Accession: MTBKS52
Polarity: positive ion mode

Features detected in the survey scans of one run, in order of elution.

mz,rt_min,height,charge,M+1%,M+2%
625.657,15.19,1.1e1,-,-,-
153.971,15.19,1.0e1,-,-,-
284.916,15.20,3.8e1,-,-,-
453.798,15.20,2.6e1,-,-,-
154.978,15.20,1.6e1,-,-,-
146.985,15.20,3.3e1,-,-,-
536.525,15.20,3.2e1,-,-,-
630.608,15.20,1.9e1,-,-,-
525.525,15.20,1.9e1,-,-,-
511.531,15.20,1.4e1,-,-,-
110.976,15.20,1.0e1,-,-,-
138.982,15.21,2.6e1,-,-,-
532.493,15.21,2.2e1,-,-,-
526.532,15.21,2.2e1,-,-,-
337.284,15.21,1.8e1,-,-,-
167.993,15.21,1.4e1,-,-,-
682.659,15.21,1.4e1,-,-,-
510.508,15.22,3.5e1,-,-,-
564.562,15.22,2.6e1,-,-,-
562.538,15.22,2.6e1,-,-,-
508.290,15.22,2.4e1,-,-,-
574.543,15.22,2.4e1,-,-,-
256.926,15.22,2.3e1,-,-,-
482.485,15.22,2.1e1,-,-,-
575.533,15.22,1.6e1,-,-,-
652.685,15.22,1.5e1,-,-,-
572.540,15.22,1.5e1,-,-,-
102.511,15.22,1.3e1,-,-,-
186.987,15.23,5.3e1,-,-,-
578.577,15.24,3.5e1,-,-,-
554.579,15.24,1.9e1,-,-,-
672.634,15.24,1.7e1,-,-,-
539.537,15.24,1.4e1,-,-,-
702.681,15.24,9.1e0,-,-,-
524.526,15.25,3.5e1,-,-,-
142.997,15.25,3.3e1,-,-,-
165.999,15.25,3.2e1,-,-,-
646.628,15.25,2.7e1,-,-,-
521.492,15.25,1.5e1,-,-,-
223.996,15.26,5.7e1,-,-,-
548.532,15.26,3.7e1,-,-,-
534.505,15.26,3.3e1,-,-,-
308.302,15.26,2.6e1,-,-,-
245.888,15.26,4.8e1,-,-,-
633.612,15.26,1.9e1,-,-,-
468.470,15.26,1.9e1,-,-,-
663.682,15.26,1.1e1,-,-,-
111.280,15.26,1.0e1,-,-,-
589.258,15.27,4.6e1,-,-,-
608.627,15.27,3.4e1,-,-,-
543.210,15.27,1.8e1,-,-,-
564.556,15.28,4.6e1,-,-,-
538.537,15.28,4.1e1,-,-,-
395.220,15.28,2.1e1,-,-,-
686.686,15.28,1.2e1,-,-,-
100.016,15.29,5.6e1,-,-,-
639.189,15.29,1.4e1,-,-,-
592.272,15.30,5.4e1,-,-,-
371.105,15.30,3.7e1,-,-,-
338.346,15.30,3.0e1,-,-,-
574.538,15.30,2.6e1,-,-,-
532.484,15.30,2.0e1,1,54,-
245.893,15.31,3.3e1,-,-,-
927.256,15.31,1.9e1,-,-,-
632.621,15.31,2.6e1,-,-,-
506.486,15.31,2.0e1,-,-,-
581.591,15.31,1.9e1,-,-,-
518.476,15.31,1.9e1,-,-,-
640.659,15.31,1.2e1,-,-,-
494.843,15.31,1.1e1,-,-,-
714.692,15.31,9.1e0,-,-,-
115.969,15.32,4.6e1,-,-,-
566.571,15.32,3.3e1,-,-,-
620.629,15.32,2.9e1,-,-,-
496.487,15.32,2.7e1,-,-,-
539.544,15.32,2.1e1,-,-,-
102.133,15.32,2.1e1,-,-,-
508.281,15.32,1.9e1,-,-,-
492.463,15.32,1.4e1,-,-,-
101.965,15.32,1.1e1,-,-,-
223.993,15.33,4.4e1,-,-,-
496.498,15.33,3.2e1,-,-,-
590.581,15.33,3.2e1,-,-,-
546.510,15.33,2.8e1,-,-,-
646.642,15.33,2.3e1,-,-,-
551.552,15.33,2.0e1,-,-,-
591.560,15.33,1.8e1,-,-,-
113.968,15.33,1.8e1,-,-,-
662.681,15.33,1.5e1,-,-,-
485.293,15.33,1.5e1,-,-,-
544.487,15.33,1.3e1,-,-,-
536.518,15.34,3.8e1,-,-,-
525.535,15.34,2.2e1,-,-,-
498.518,15.34,1.9e1,-,-,-
605.592,15.34,1.6e1,-,-,-
621.622,15.35,2.2e1,-,-,-
286.916,15.35,1.9e1,-,-,-
639.664,15.35,1.3e1,-,-,-
284.922,15.36,4.4e1,-,-,-
494.475,15.36,2.4e1,-,-,-
